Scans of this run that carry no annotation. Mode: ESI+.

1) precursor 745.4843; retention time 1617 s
184.0721 | 999
219.1728 | 380
185.0766 | 139
461.2006 | 83
511.4778 | 63
477.5840 | 54
177.2238 | 50
588.8947 | 49
191.8468 | 47
259.0233 | 47
441.7046 | 47
200.2449 | 46
447.0077 | 46
90.8835 | 46
166.2051 | 44

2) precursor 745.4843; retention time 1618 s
219.0957 | 999
728.4758 | 365
727.7870 | 188
672.2816 | 123
203.0798 | 65

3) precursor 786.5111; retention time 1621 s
601.5822 | 999
183.9528 | 278
768.5797 | 229
769.5021 | 128
727.5428 | 109
600.9562 | 67
726.8383 | 64
614.5914 | 62
728.5637 | 48
645.5885 | 46
208.0072 | 45
688.5352 | 42
771.1044 | 42

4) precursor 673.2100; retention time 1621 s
655.5059 | 999
654.6317 | 898
613.4357 | 653
615.4945 | 603
656.4814 | 549
637.4150 | 445
399.3054 | 442
574.8174 | 433
578.1257 | 386
365.2101 | 347
638.5270 | 338
579.2161 | 323
400.1659 | 317
614.7104 | 315
627.7437 | 308
381.2692 | 301
311.2643 | 265
227.0868 | 251

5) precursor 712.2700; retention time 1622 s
694.5757 | 999
614.5605 | 483
693.8153 | 449
669.6713 | 448
527.3683 | 415
667.2542 | 354
571.5896 | 353
625.4814 | 344
649.4941 | 314
654.3741 | 287
620.3501 | 277
621.1708 | 260
593.3424 | 253
613.5925 | 221
677.5946 | 214
653.6752 | 211
695.5854 | 203
243.1284 | 202

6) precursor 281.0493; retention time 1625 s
263.1951 | 999
245.2237 | 138
235.2260 | 108
221.1973 | 83
207.1796 | 61
264.1004 | 58
223.0430 | 53
253.2783 | 51
239.1475 | 42

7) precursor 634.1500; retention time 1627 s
617.5387 | 999
616.5310 | 564
615.7051 | 432
573.6202 | 196
493.5971 | 177
575.4663 | 150
536.5221 | 140
598.5775 | 120

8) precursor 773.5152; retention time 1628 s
755.5496 | 999
219.2063 | 484
714.6272 | 361
632.6648 | 345
713.5990 | 264
737.6410 | 199
184.0501 | 184
675.6099 | 145
588.6493 | 132
590.5898 | 103
203.1825 | 90
672.3315 | 87
489.2739 | 75
697.5818 | 71
717.4106 | 68
587.5773 | 66
364.3019 | 63
719.4918 | 61

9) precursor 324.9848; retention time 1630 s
307.2290 | 999
289.2835 | 174
267.2240 | 87
265.1353 | 86
279.2138 | 82
280.2139 | 61
266.1879 | 57
109.0518 | 48
269.2209 | 46

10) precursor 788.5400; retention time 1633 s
603.5878 | 999
770.5817 | 251
183.9905 | 142

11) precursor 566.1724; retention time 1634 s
521.3965 | 999
548.6062 | 579
503.3606 | 418
549.4965 | 390
299.0238 | 304
520.7189 | 288
547.7644 | 246
281.1469 | 243
371.0666 | 178
508.4684 | 155
461.2297 | 146
372.0747 | 131
223.0993 | 126
468.4196 | 118
481.0402 | 87
506.3886 | 84
478.8476 | 77
550.1072 | 71

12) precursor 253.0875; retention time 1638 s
235.1559 | 999
211.0197 | 764
195.0342 | 656
193.0479 | 171
217.2394 | 162
207.2322 | 103
169.1068 | 83
151.1714 | 54
197.0868 | 51
236.2381 | 49
211.8329 | 45
123.1204 | 42

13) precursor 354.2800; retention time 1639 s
103.0832 | 999
175.0745 | 711
337.2197 | 334
336.3982 | 97
266.9702 | 77

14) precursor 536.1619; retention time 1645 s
299.0602 | 999
281.0497 | 779
149.0440 | 577
415.0345 | 468
344.9744 | 220
359.0266 | 152
221.0829 | 121
341.0163 | 112
167.0544 | 103
223.0621 | 96
326.9631 | 62
239.0935 | 57
147.0648 | 53
225.0418 | 43
417.8562 | 42

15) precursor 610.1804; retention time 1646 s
285.0080 | 999
355.0678 | 986
221.0829 | 542
149.0440 | 493
299.0601 | 422
281.0496 | 336
400.9820 | 266
239.0933 | 259
344.9737 | 170
266.9973 | 164
418.9931 | 141
167.0543 | 126
415.0344 | 65
184.0724 | 61
268.9766 | 43
225.0421 | 42
326.9641 | 41

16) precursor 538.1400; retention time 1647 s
419.8499 | 999
478.8623 | 906
301.0571 | 629
149.0440 | 579
299.0599 | 500
417.0321 | 481
322.9125 | 460
283.0470 | 445
281.0497 | 406
360.8375 | 280
300.0605 | 243
304.9028 | 228
282.0497 | 183
151.0407 | 152
346.9731 | 142
184.0721 | 137
453.8550 | 132
436.8516 | 126

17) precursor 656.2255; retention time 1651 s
371.0453 | 999
445.0771 | 385
355.0134 | 344
593.0782 | 236
222.9625 | 213
206.9249 | 75
296.9741 | 42

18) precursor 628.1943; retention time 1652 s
341.2580 | 999
342.2131 | 247
371.1106 | 245
611.4772 | 189
610.3963 | 161
609.5200 | 160
565.4234 | 156
445.1499 | 131
593.1442 | 105
564.4017 | 100
547.5151 | 95
583.4878 | 89
269.2667 | 79
223.0423 | 71
355.0445 | 64
570.2971 | 60
505.1318 | 60
203.1388 | 56

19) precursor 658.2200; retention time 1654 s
373.0680 | 999
595.0401 | 499
371.0541 | 483
357.0753 | 413
372.0538 | 372
447.1013 | 324
223.0047 | 262
355.0917 | 179
640.6230 | 174
356.1369 | 167
445.1756 | 143
446.0396 | 141
641.6132 | 112
613.3675 | 111
206.9722 | 101
224.9716 | 101
639.6707 | 85
224.0526 | 83

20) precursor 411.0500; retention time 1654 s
217.0165 | 999
329.2408 | 209
231.0764 | 69

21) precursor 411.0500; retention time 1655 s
216.9727 | 999
355.1749 | 423
329.2235 | 106
393.1671 | 79

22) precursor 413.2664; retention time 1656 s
301.0910 | 999
395.1221 | 248
269.2496 | 162
357.1682 | 110
368.3461 | 97
255.1557 | 95
353.2795 | 88
273.0201 | 74
396.1491 | 56
355.1361 | 54
287.2532 | 47
370.9856 | 41

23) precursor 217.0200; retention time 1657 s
157.1174 | 999
199.1607 | 844
173.1730 | 737
176.0257 | 685
155.0933 | 423
200.1063 | 195
175.1244 | 186
157.9732 | 182
115.1149 | 99
114.0977 | 64
147.1342 | 61
161.2027 | 57
129.9355 | 55
185.1551 | 51
172.0695 | 50
189.0514 | 47
109.0925 | 46

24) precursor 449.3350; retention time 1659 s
431.2850 | 999
389.3254 | 256
404.2183 | 208
391.2601 | 146
432.1937 | 140
433.0675 | 136
386.2408 | 127
393.0042 | 114
403.3234 | 103
291.2350 | 95
417.4229 | 83
413.1840 | 77
405.2709 | 75
319.2262 | 67
255.1149 | 63
290.2892 | 62
337.3006 | 60
390.3730 | 56

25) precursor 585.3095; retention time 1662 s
194.9923 | 999
567.4300 | 794
522.4993 | 411
540.4459 | 386
566.6469 | 371
568.4593 | 357
525.4084 | 356
527.3297 | 278
511.4485 | 220
542.6000 | 210
541.4454 | 195
372.0202 | 172
539.4551 | 164
380.4470 | 129
311.1075 | 122
399.1469 | 110
379.2302 | 108
300.8833 | 102

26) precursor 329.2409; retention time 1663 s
252.9873 | 999
251.0113 | 562
311.1855 | 322
268.3242 | 142
284.3347 | 110
174.9809 | 90
269.2370 | 68
255.2069 | 58
312.2775 | 57
287.2781 | 48

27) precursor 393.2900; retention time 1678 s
281.0678 | 999
148.9523 | 754
280.0869 | 659
149.9450 | 637
150.9487 | 437
113.0426 | 323
263.1113 | 206
114.0961 | 200
375.3474 | 187
168.0363 | 157
279.1317 | 150
166.9576 | 143
262.0735 | 140
71.0921 | 137
169.0260 | 103
154.9731 | 83
261.2060 | 71

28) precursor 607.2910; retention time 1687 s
413.3024 | 999
323.2631 | 165
216.9980 | 138
413.9153 | 46

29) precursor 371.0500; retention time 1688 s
328.9897 | 999
259.0986 | 352
355.0505 | 280
352.9873 | 270
194.9645 | 226
241.0481 | 139
311.1017 | 135
294.9792 | 126
147.0131 | 111
129.0063 | 92
325.1957 | 43
329.9073 | 42

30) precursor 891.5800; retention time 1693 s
873.5599 | 999
804.7155 | 835
861.6171 | 753
706.7655 | 672
607.3145 | 594
770.6379 | 547
506.3973 | 334
507.3992 | 325
874.3569 | 292
833.8175 | 252
855.6617 | 241
806.6498 | 215
845.8776 | 197
686.6208 | 186
843.7080 | 181
552.5168 | 179
847.9984 | 179
468.4214 | 175

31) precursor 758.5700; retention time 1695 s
184.0104 | 999
503.1244 | 426
281.0144 | 378
429.0958 | 231
699.5621 | 220
740.5524 | 147
340.9779 | 91
504.1163 | 78
741.4829 | 67
698.6177 | 56
282.1285 | 53
355.1042 | 50
695.5991 | 43

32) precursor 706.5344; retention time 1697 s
184.0133 | 999
688.4661 | 147
661.5084 | 46
646.4990 | 44

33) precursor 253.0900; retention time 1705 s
235.1893 | 999
211.0308 | 919
195.0182 | 601
217.1439 | 216
193.1190 | 178
207.2476 | 147
236.0957 | 71
169.0196 | 67
177.0663 | 63
123.0571 | 59
225.1987 | 48

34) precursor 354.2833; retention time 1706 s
103.0801 | 999
175.1042 | 651
337.2832 | 342

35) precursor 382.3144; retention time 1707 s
103.0401 | 999
175.0100 | 608
364.2393 | 603
337.1747 | 422
323.2056 | 314
365.2607 | 216
322.2621 | 126
347.2454 | 95
336.2295 | 65
341.1868 | 61
324.2687 | 58
250.1556 | 54
319.2567 | 49
346.3672 | 46
194.1872 | 44

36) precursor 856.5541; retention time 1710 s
184.0720 | 999
769.4689 | 959
305.9789 | 137
485.2013 | 112
465.2311 | 66

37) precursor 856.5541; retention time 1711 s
769.5587 | 999
838.6539 | 260
671.5884 | 254
184.0290 | 54
797.5879 | 50
305.9791 | 49

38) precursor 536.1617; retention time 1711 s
299.0600 | 999
281.0495 | 776
149.0440 | 594
415.0343 | 379
344.9742 | 279
359.0265 | 147
221.0828 | 127
167.0543 | 122
341.0162 | 102
223.0621 | 97
326.9639 | 66
239.0929 | 65
225.0412 | 52

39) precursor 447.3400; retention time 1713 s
289.1450 | 999
431.1003 | 891
141.0914 | 877
307.1469 | 475
429.3481 | 341
99.0789 | 184
85.0871 | 182
430.3931 | 122
149.0414 | 113
402.2459 | 68
431.7515 | 60
343.0923 | 58
384.3344 | 54

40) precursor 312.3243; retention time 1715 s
294.2187 | 999
267.2232 | 371
295.2709 | 318
276.2941 | 216
183.1870 | 145
252.2873 | 141
253.1420 | 108
254.1929 | 87
240.1820 | 86
266.2172 | 75
227.0135 | 59
270.2671 | 53
228.0884 | 48
169.0807 | 48
269.1767 | 46
268.2260 | 44
151.1788 | 43
280.2003 | 42

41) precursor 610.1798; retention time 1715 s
355.0676 | 999
285.0078 | 300
221.0828 | 289
299.0598 | 177
149.0440 | 153
281.0493 | 151
239.0934 | 125
400.9826 | 120
415.0344 | 91
418.9924 | 58
344.9740 | 51
266.9969 | 44

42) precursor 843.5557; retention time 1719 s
219.1727 | 999
184.0719 | 418
334.1750 | 318
552.3368 | 130
194.9705 | 45
207.9954 | 44
350.8632 | 44
362.1757 | 43

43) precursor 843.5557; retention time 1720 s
658.6570 | 999
219.1576 | 867
825.7382 | 343
770.6567 | 272
552.4587 | 207
657.6695 | 136
656.6674 | 99
334.2801 | 92
780.6770 | 83
702.7007 | 67
756.5823 | 66
784.6357 | 65
203.0439 | 64
758.7516 | 44
800.7079 | 44
783.6797 | 41

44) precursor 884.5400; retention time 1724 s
797.6055 | 999
866.7223 | 180
699.6580 | 162
798.7471 | 58
825.7112 | 40

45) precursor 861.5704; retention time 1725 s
592.2468 | 999
648.4075 | 149
498.2697 | 119
676.6917 | 118
774.5410 | 96
843.7068 | 91
219.1711 | 63
787.5886 | 42

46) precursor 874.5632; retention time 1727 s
689.7562 | 999
856.5507 | 506
787.5636 | 365
800.5029 | 128
754.6398 | 109
590.2783 | 94
524.3417 | 93
838.5629 | 71
688.8944 | 68
824.6144 | 67
814.4241 | 64
816.7068 | 62
742.5729 | 60
575.4653 | 60
756.6166 | 52
857.7941 | 50
744.7100 | 48
770.5330 | 46

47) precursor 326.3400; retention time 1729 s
250.9756 | 999
308.2212 | 734
281.1656 | 349
309.2773 | 292
163.1910 | 233
284.1871 | 225
266.1621 | 133
268.2116 | 104
263.1794 | 98
175.0061 | 96
183.0883 | 73
294.3000 | 61
248.0962 | 61
269.1807 | 61
284.9728 | 60
256.2139 | 56
265.0102 | 54
238.1337 | 51

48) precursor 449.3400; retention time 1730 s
431.3274 | 999
404.3208 | 312
389.2696 | 295
432.3465 | 231
393.2315 | 223
433.1519 | 178
291.2249 | 133
361.2899 | 99
391.1758 | 97
417.3199 | 81
413.4365 | 71
141.1677 | 64
309.1590 | 64
289.2305 | 63
405.3532 | 60
385.4551 | 56
375.4646 | 55
403.1118 | 55

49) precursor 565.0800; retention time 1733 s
371.0456 | 999
547.5520 | 439
546.5217 | 224
477.1347 | 160
505.4281 | 153
548.6208 | 124
529.4653 | 89
435.3667 | 71
403.1997 | 67
465.1046 | 66
491.4509 | 63
506.3085 | 60
519.6763 | 60
233.1549 | 45
370.3889 | 44
371.8294 | 42
325.2710 | 42

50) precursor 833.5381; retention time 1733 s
163.1108 | 999
219.1729 | 758
107.0486 | 735
498.2206 | 286
486.2202 | 273
592.2600 | 229
184.0721 | 225
213.0895 | 182
746.4746 | 155
380.1787 | 124
355.0677 | 73
745.4688 | 65
356.0684 | 65
546.2547 | 56

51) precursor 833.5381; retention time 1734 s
648.4406 | 999
592.2975 | 915
704.4664 | 326
647.7166 | 198
747.5695 | 192
355.1838 | 97
703.7926 | 94
746.5923 | 92
649.5977 | 84
815.6802 | 74
356.1058 | 62
773.6504 | 56
745.6320 | 45
219.2048 | 42

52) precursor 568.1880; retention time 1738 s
519.1360 | 999
371.0856 | 372
523.4575 | 151
550.5167 | 97
519.7524 | 62
551.4897 | 48
505.4691 | 46

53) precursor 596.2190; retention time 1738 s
355.0680 | 999
299.0594 | 479
281.0497 | 440
237.0777 | 271
415.0341 | 265
149.0438 | 262
223.0615 | 197
100.1117 | 137
184.0731 | 134
285.0087 | 132
344.9746 | 127
359.0262 | 122
341.0156 | 98
371.1005 | 83
243.2912 | 63
187.1770 | 52
459.0146 | 50
93.8724 | 49

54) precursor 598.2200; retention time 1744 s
521.1265 | 999
373.0708 | 319
371.1074 | 106
372.0720 | 98
520.0193 | 82
505.1476 | 71

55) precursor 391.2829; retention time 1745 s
148.9883 | 999
279.1133 | 970
113.0719 | 334
261.1286 | 206
166.9986 | 206
71.0929 | 142
373.2939 | 43

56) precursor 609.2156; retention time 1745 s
591.5693 | 999
590.6298 | 757
573.5385 | 510
563.5232 | 394
479.4445 | 359
551.3519 | 341
195.0424 | 260
592.4523 | 252
565.4603 | 213
549.0734 | 204
502.7527 | 195
600.6160 | 173
269.1498 | 164
546.4725 | 164
553.4097 | 160
504.5031 | 156
493.3937 | 154
577.3834 | 150

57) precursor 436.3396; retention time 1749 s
100.1116 | 999
149.0225 | 688
98.9838 | 163
167.0321 | 116
436.3416 | 72
188.8561 | 52
366.8529 | 46
360.0506 | 44
256.9023 | 44
141.0260 | 41

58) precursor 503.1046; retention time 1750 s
149.0440 | 999
299.0601 | 771
281.0496 | 580
344.9744 | 512
415.0343 | 395
221.0831 | 213
167.0545 | 197
359.0269 | 190
341.0162 | 120
326.9637 | 111
239.0935 | 96
147.0647 | 89

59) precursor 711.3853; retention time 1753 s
653.3286 | 999
693.4924 | 436
613.5505 | 192
694.3816 | 170
666.4277 | 142
623.1663 | 122
654.0453 | 109
526.4679 | 97
654.7526 | 86
681.4628 | 83
570.3852 | 73
351.2690 | 66
411.2015 | 64
433.3836 | 61
651.5160 | 60
407.3692 | 57
676.1831 | 56
427.8048 | 53

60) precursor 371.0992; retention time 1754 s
195.0347 | 999
116.9674 | 498
285.0079 | 200
268.9480 | 88

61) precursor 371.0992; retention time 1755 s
355.1028 | 999
259.1216 | 142
328.9907 | 139
241.1098 | 42
128.9832 | 40

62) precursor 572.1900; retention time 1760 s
523.1327 | 999
554.4403 | 340
555.3870 | 220
373.1188 | 187
375.1452 | 173
509.3398 | 91
374.0520 | 69
521.6478 | 54
516.3069 | 54
474.5729 | 53
527.5583 | 52
387.3530 | 52
283.3320 | 44
563.7686 | 43
553.5265 | 41

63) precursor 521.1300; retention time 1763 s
505.0591 | 999
280.9907 | 294
283.0128 | 289
502.5143 | 112
281.9787 | 105
503.4118 | 102

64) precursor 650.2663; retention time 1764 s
632.5590 | 999
605.4058 | 908
592.4382 | 397
518.9948 | 378
633.5499 | 359
587.4054 | 302
573.2171 | 269
614.6636 | 249
631.8439 | 243
641.8011 | 224
465.4432 | 208
594.4028 | 201
574.4282 | 189
569.6287 | 189
183.9316 | 187
575.6161 | 187
363.4409 | 172
291.2264 | 155

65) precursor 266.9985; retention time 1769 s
249.1511 | 999
211.0320 | 276
231.1270 | 199
225.1602 | 136
169.1680 | 116
123.1636 | 116
155.0117 | 109
207.0875 | 105
203.1645 | 101
209.1462 | 95
250.1136 | 90
221.1831 | 88
193.1320 | 83
185.0890 | 64
165.0895 | 53
153.1534 | 52
151.0725 | 50
109.1094 | 48

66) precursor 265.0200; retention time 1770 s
247.1589 | 999
229.1549 | 149
207.1970 | 121
223.1649 | 113
237.1555 | 108
137.1608 | 106
205.1031 | 105
219.1060 | 100
149.0449 | 86
123.1563 | 65
248.1541 | 64
121.0913 | 47
195.1185 | 46
189.1583 | 46
209.1482 | 45
125.1380 | 40

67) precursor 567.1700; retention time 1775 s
549.4777 | 999
548.4961 | 796
507.2969 | 315
522.1883 | 286
521.3958 | 250
184.1496 | 222
504.4301 | 135
508.3049 | 121
282.1138 | 101
509.1939 | 88
503.5758 | 83
469.4071 | 82
550.4766 | 77
522.8484 | 71
537.2463 | 56
325.2535 | 56
478.5021 | 54
195.0518 | 52

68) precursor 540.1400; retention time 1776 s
523.2542 | 999
495.3875 | 811
522.6099 | 710
477.5174 | 378
507.2735 | 245
521.4855 | 130
479.4878 | 89
459.4162 | 77
285.1237 | 70
478.5625 | 61
523.8758 | 60
283.1173 | 58
481.1776 | 57
485.0649 | 50
284.1634 | 49
505.6552 | 49
454.7964 | 48
255.1982 | 43

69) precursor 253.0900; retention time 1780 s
235.1695 | 999
211.0129 | 797
195.0397 | 761
193.1130 | 210
217.2019 | 184
169.0413 | 101
197.1624 | 89
151.1403 | 77
137.0848 | 65
177.1784 | 64
225.1717 | 60
165.1941 | 44
236.2989 | 41

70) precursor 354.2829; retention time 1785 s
103.0470 | 999
175.0124 | 713
337.2086 | 328
336.3583 | 121
266.9380 | 43

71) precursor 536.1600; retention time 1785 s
299.0602 | 999
281.0496 | 833
415.0344 | 568
149.0440 | 497
359.0266 | 157
344.9742 | 156
221.0831 | 124
341.0159 | 113
223.0620 | 109
167.0544 | 92
503.1044 | 82
239.0933 | 66
147.0647 | 43
326.9631 | 41

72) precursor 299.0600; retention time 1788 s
280.2604 | 999
109.1002 | 724
167.0173 | 654
217.1056 | 632
281.1880 | 593
151.0237 | 553
135.0289 | 347
271.0786 | 344
211.0535 | 308
254.1726 | 274
231.8407 | 262
263.8724 | 260
124.0077 | 256
140.0894 | 256
253.0071 | 246

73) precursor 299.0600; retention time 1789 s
281.2429 | 999
253.2446 | 438
239.2116 | 400
199.0950 | 389
283.1015 | 366
263.1555 | 239
282.1648 | 178
217.1375 | 151
225.1823 | 118
256.8411 | 105
204.8949 | 89
167.2161 | 86
185.1632 | 83
211.1079 | 77
221.1068 | 74
241.1342 | 71
183.1126 | 68
243.0730 | 65

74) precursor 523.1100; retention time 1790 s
505.3139 | 999
504.4132 | 725
282.9753 | 430
281.1042 | 285
459.4612 | 223
477.4190 | 199
222.9823 | 197
225.0171 | 193
299.1131 | 187
463.3299 | 180
460.3195 | 163
297.1388 | 152
282.0430 | 137
301.2273 | 106
464.6990 | 99
506.4474 | 98
465.4267 | 88
486.6975 | 79

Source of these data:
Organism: Mus musculus
Mass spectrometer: LTQ Orbitrap Velos
Study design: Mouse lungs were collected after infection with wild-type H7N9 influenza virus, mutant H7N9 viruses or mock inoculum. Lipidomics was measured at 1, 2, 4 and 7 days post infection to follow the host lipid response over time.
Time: 1 days
Material: lung
Method: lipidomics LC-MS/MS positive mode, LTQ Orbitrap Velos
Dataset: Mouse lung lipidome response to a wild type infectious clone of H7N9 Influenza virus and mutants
